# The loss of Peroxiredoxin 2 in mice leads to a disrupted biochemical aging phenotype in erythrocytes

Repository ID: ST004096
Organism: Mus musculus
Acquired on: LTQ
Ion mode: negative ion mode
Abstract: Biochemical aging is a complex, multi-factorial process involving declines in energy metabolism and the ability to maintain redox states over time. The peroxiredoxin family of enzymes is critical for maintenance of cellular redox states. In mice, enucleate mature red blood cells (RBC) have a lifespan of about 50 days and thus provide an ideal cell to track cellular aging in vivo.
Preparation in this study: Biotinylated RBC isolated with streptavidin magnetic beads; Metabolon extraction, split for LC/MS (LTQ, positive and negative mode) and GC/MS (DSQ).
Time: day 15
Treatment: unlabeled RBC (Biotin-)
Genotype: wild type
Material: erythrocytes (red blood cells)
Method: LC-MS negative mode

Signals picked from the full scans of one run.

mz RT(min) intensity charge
472.2 6.45 1.3e3 -
462.9 6.46 1.8e3 -
426.8 6.46 1.6e3 -
452.2 6.46 1.6e3 -
381.6 6.46 1.5e3 -
475.0 6.46 1.4e3 -
316.5 6.47 7.1e3 -
400.8 6.47 4.5e3 -
430.8 6.47 2.1e3 1
480.9 6.47 1.5e3 -
578.7 6.47 1.4e3 -
476.9 6.47 1.4e3 -
369.1 6.47 1.3e3 -
383.4 6.48 1.4e3 -
572.7 6.48 1.4e3 -
418.4 6.48 2.0e3 -
510.7 6.48 1.9e3 1
442.7 6.48 1.8e3 -
384.9 6.48 1.4e3 -
388.7 6.48 1.4e3 -
374.5 6.48 1.4e3 -
399.1 6.49 2.5e3 -
410.9 6.49 1.9e3 -
435.0 6.49 1.7e3 -
466.5 6.49 1.4e3 -
494.1 6.49 1.4e3 -
517.5 6.50 1.6e3 -
508.3 6.50 1.4e3 -
500.5 6.50 1.3e3 -
484.4 6.51 2.1e3 -
354.8 6.51 1.9e3 -
438.8 6.51 1.5e3 -
332.8 6.51 1.5e3 -
328.3 6.51 3.1e3 -
331.6 6.51 1.9e3 -
416.5 6.51 1.7e3 -
216.4 6.52 3.2e3 -
302.3 6.52 2.9e3 -
311.0 6.52 2.7e3 -
439.7 6.52 1.9e3 -
502.5 6.52 1.8e3 -
628.3 6.52 1.4e3 1
590.5 6.52 1.3e3 -
330.2 6.53 2.8e3 -
456.4 6.53 1.8e3 -
545.0 6.53 1.3e3 -
266.5 6.54 3.3e3 -
328.7 6.54 3.9e3 -
460.6 6.54 2.3e3 -
405.0 6.54 1.6e3 -
355.9 6.54 1.5e3 -
325.6 6.54 1.5e3 -
379.4 6.54 1.4e3 -
288.6 6.55 2.4e3 -
240.2 6.55 1.5e3 -
362.4 6.56 1.6e3 -
329.2 6.56 3.9e3 -
314.2 6.56 2.0e3 -
476.6 6.56 1.7e3 -
307.2 6.57 1.7e3 -
401.7 6.57 1.4e3 -
408.2 6.57 1.4e3 -
392.9 6.58 1.8e3 -
325.1 6.58 1.6e3 -
352.2 6.58 1.6e3 -
452.0 6.58 1.4e3 -
445.4 6.58 1.4e3 -
332.5 6.58 1.3e3 -
246.0 6.59 4.3e3 -
400.4 6.59 3.2e3 -
160.2 6.59 2.5e3 -
350.5 6.59 2.2e3 -
444.4 6.60 1.7e3 -
384.7 6.60 1.4e3 -
472.6 6.60 1.4e3 -
251.5 6.62 2.4e3 -
365.4 6.62 2.1e3 -
264.2 6.62 1.5e3 -
226.1 6.62 2.7e3 -
338.7 6.62 2.4e3 -
315.3 6.62 2.3e3 -
268.5 6.62 2.3e3 -
288.2 6.62 1.4e3 -
329.2 6.63 2.1e3 -
374.7 6.63 1.4e3 -
238.2 6.64 1.6e3 -
328.3 6.65 2.0e3 -
409.0 6.67 1.5e3 -
288.0 6.67 1.4e3 -
299.3 6.68 2.2e3 -
331.1 6.68 1.7e3 -
351.3 6.68 3.2e3 -
365.2 6.69 1.8e3 -
363.4 6.70 2.2e3 -
274.0 6.70 1.9e3 -
339.3 6.70 1.6e3 -
296.5 6.70 1.4e3 -
329.7 6.73 1.4e3 -
262.8 6.73 1.3e3 -
400.9 6.74 1.7e3 -
